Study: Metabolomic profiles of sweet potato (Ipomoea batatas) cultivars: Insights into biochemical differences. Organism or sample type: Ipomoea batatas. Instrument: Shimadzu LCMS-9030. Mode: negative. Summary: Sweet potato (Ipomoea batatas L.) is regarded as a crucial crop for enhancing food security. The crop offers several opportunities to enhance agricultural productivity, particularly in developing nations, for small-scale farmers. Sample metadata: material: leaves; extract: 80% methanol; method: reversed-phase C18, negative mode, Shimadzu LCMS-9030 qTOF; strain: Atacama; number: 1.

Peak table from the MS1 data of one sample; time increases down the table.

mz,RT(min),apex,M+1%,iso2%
477.1053,4.18,1.9e3,-,-
725.1669,4.18,1.5e3,-,-
682.2819,4.18,1.3e3,-,-
557.1910,4.18,1.1e3,-,-
691.1338,4.18,1.1e3,-,-
398.1328,4.19,2.2e3,37,-
617.2853,4.19,1.4e3,-,-
827.2458,4.19,2.3e3,58,-
423.1691,4.19,2.2e3,-,-
625.1466,4.19,1.7e3,-,-
537.2555,4.19,1.4e3,-,-
724.1586,4.19,1.0e3,-,-
714.4790,4.19,3.9e3,-,-
565.1364,4.19,3.4e3,39,-
576.2334,4.19,2.2e3,53,-
596.3086,4.19,2.1e3,62,-
711.3975,4.19,1.7e3,-,-
511.1758,4.19,1.5e3,-,-
533.2012,4.19,1.5e3,-,-
349.0754,4.19,1.4e3,-,-
520.1193,4.19,1.4e3,-,-
581.2113,4.19,1.2e3,-,-
661.2503,4.19,1.0e3,-,-
829.2947,4.20,2.1e3,-,-
775.4724,4.20,1.6e3,-,-
888.2096,4.20,1.3e3,-,-
677.3274,4.20,1.3e3,58,-
335.1177,4.20,1.2e3,-,-
759.4805,4.20,1.1e3,-,-
577.2337,4.20,1.1e3,-,-
769.0989,4.20,1.0e3,-,-
841.3031,4.20,1.0e3,-,-
805.3282,4.20,9.8e2,-,-
831.3136,4.20,1.0e3,-,-
791.4914,4.20,1.0e3,65,-
513.2025,4.20,4.4e3,-,-
715.4746,4.20,3.8e3,38,-
459.2608,4.20,3.3e3,-,-
521.1472,4.20,1.9e3,-,-
789.0777,4.20,1.5e3,38,-
593.2796,4.20,1.3e3,-,-
701.1356,4.20,1.3e3,-,-
469.0538,4.21,2.7e3,36,-
709.2515,4.21,2.0e3,44,-
659.2427,4.21,1.8e3,-,-
383.0785,4.21,1.6e3,-,-
725.1739,4.21,1.5e3,-,-
715.1696,4.21,1.3e3,-,-
887.4516,4.21,1.2e3,-,-
876.3386,4.21,1.2e3,-,-
591.1433,4.21,1.1e3,-,-
585.2352,4.21,1.0e3,-,-
752.1906,4.21,9.8e2,-,-
510.1711,4.21,4.0e3,-,-
483.0685,4.21,3.2e3,-,-
439.0659,4.21,2.9e3,-,-
887.2050,4.21,2.8e3,-,-
597.1027,4.21,2.6e3,-,-
765.1471,4.21,1.7e3,-,-
840.1904,4.21,1.2e3,-,-
744.1670,4.22,3.9e3,42,-
495.1916,4.22,3.3e3,-,-
407.0548,4.22,2.5e3,-,-
430.0299,4.22,2.5e3,42,-
275.1138,4.22,1.5e3,-,-
569.2256,4.22,1.4e3,-,-
673.2528,4.22,1.3e3,-,-
615.2693,4.22,1.2e3,-,-
881.2552,4.22,1.1e3,-,-
725.3372,4.22,1.1e3,-,-
485.0798,4.22,1.1e3,-,-
909.1886,4.22,1.0e3,-,-
875.3361,4.22,2.9e3,-,-
595.2784,4.22,2.8e3,40,-
751.1905,4.22,1.9e3,-,-
496.1155,4.22,1.6e3,65,-
581.2656,4.22,1.5e3,38,-
649.3096,4.22,1.4e3,-,-
713.2461,4.22,1.4e3,-,-
899.2681,4.22,1.4e3,-,-
757.1779,4.22,1.2e3,-,-
319.1666,4.22,1.1e3,-,-
466.1807,4.22,2.0e3,-,-
353.0067,4.22,1.6e3,-,-
603.3038,4.22,1.3e3,-,-
514.2065,4.22,1.2e3,-,-
423.0225,4.22,9.8e2,-,-
467.0763,4.23,2.0e3,-,-
873.3219,4.23,1.7e3,-,-
647.2899,4.23,1.6e3,-,-
417.0671,4.23,1.5e3,-,-
471.0036,4.23,1.4e3,-,-
440.0692,4.23,1.0e3,-,-
573.2364,4.23,3.4e3,37,-
497.1135,4.23,1.5e3,-,-
615.2132,4.23,1.2e3,-,-
865.1679,4.23,1.1e3,-,-
439.1537,4.23,1.0e3,-,-
655.1327,4.24,4.2e3,-,-
289.1086,4.24,2.9e3,-,-
857.3265,4.24,1.9e3,-,-
468.2181,4.24,1.5e3,-,-
557.2612,4.24,1.5e3,-,-
701.2850,4.24,1.4e3,-,-
797.2685,4.24,1.4e3,-,-
453.2216,4.24,1.3e3,-,-
457.2450,4.24,1.3e3,-,-
512.9622,4.24,1.2e3,-,-
495.1085,4.24,1.1e3,-,-
511.2568,4.24,1.1e3,-,-
559.1850,4.24,1.1e3,-,-
298.9918,4.24,1.1e3,-,-
715.1321,4.24,1.1e3,-,-
843.4258,4.24,1.0e3,-,-
667.2844,4.24,9.8e2,-,-
386.0971,4.24,3.0e3,-,-
745.2736,4.24,2.5e3,49,-
533.2068,4.24,2.5e3,-,-
577.2741,4.24,1.5e3,-,-
351.0516,4.24,1.4e3,-,-
381.1223,4.24,1.3e3,-,-
733.1171,4.24,1.1e3,-,-
191.0196,4.24,1.1e3,-,-
533.1250,4.24,1.0e3,-,-
895.1421,4.24,4.5e3,49,-
571.2383,4.24,1.7e3,-,-
517.2660,4.24,1.7e3,-,-
531.2261,4.24,1.6e3,-,-
447.0008,4.24,1.5e3,-,-
487.1151,4.24,1.2e3,-,-
421.2087,4.25,2.8e3,-,-
751.1004,4.25,1.6e3,55,-
570.2377,4.25,1.5e3,-,-
501.2350,4.25,1.5e3,-,-
357.0988,4.25,1.4e3,-,-
656.1374,4.25,1.3e3,-,-
867.1966,4.25,1.0e3,-,-
489.1078,4.25,1.0e3,-,-
534.2447,4.25,9.9e2,-,-
484.0715,4.25,9.8e2,-,-
547.2200,4.25,3.2e3,-,-
661.2581,4.25,1.2e3,-,-
485.1601,4.25,1.0e3,-,-
969.1817,4.25,1.3e3,-,-
576.2548,4.26,2.9e3,-,-
919.2001,4.26,1.6e3,52,-
897.1460,4.26,1.4e3,-,-
858.3296,4.26,1.1e3,-,-
548.2235,4.26,1.1e3,-,-
469.1682,4.27,4.3e3,-,-
299.0564,4.27,2.1e3,-,-
531.0725,4.27,1.5e3,-,-
446.2484,4.27,1.4e3,-,-
543.1145,4.27,9.9e2,-,-
525.2018,4.27,9.8e2,-,-
913.2817,4.27,1.9e3,55,-
611.1965,4.27,1.6e3,-,-
941.1495,4.27,1.5e3,-,-
911.2670,4.27,1.4e3,58,-
999.2585,4.27,1.2e3,-,-
929.1601,4.27,1.1e3,-,-
827.0220,4.27,2.0e3,39,-
811.0281,4.27,1.9e3,38,-
783.1124,4.27,1.7e3,-,-
413.0279,4.27,1.2e3,-,-
953.1853,4.27,1.2e3,63,59
957.2507,4.27,1.1e3,-,-
763.1203,4.28,2.8e3,-,-
765.1347,4.28,1.6e3,-,-
470.1705,4.28,1.2e3,-,-
554.1106,4.28,1.2e3,-,-
410.4984,4.28,1.1e3,-,-
431.0064,4.28,3.6e3,25,-
533.2407,4.28,3.0e3,-,-
506.9422,4.28,2.1e3,-,-
595.0776,4.28,1.2e3,-,-
410.5580,4.28,1.1e3,-,-
969.2998,4.29,2.7e3,65,36
456.1725,4.29,2.5e3,-,-
441.0831,4.29,2.0e3,29,-
928.1590,4.29,2.0e3,-,-
583.2126,4.29,1.3e3,-,-
481.2092,4.29,1.2e3,-,-
659.2565,4.29,1.0e3,-,-
237.9788,4.29,9.9e2,-,-
271.0249,4.29,2.8e3,-,-
999.2292,4.29,2.5e3,-,-
464.2590,4.29,1.9e3,-,-
508.9422,4.29,1.8e3,35,-
764.1241,4.29,1.4e3,-,-
410.3998,4.29,1.2e3,-,-
410.7472,4.29,9.8e2,-,-
589.1939,4.29,3.3e3,35,-
803.0924,4.29,2.6e3,48,-
597.2219,4.29,2.0e3,-,-
454.0633,4.29,1.9e3,-,-
577.2884,4.29,1.7e3,-,-
504.9451,4.29,1.4e3,-,-
410.4715,4.29,1.1e3,-,-
989.2419,4.30,3.6e3,53,-
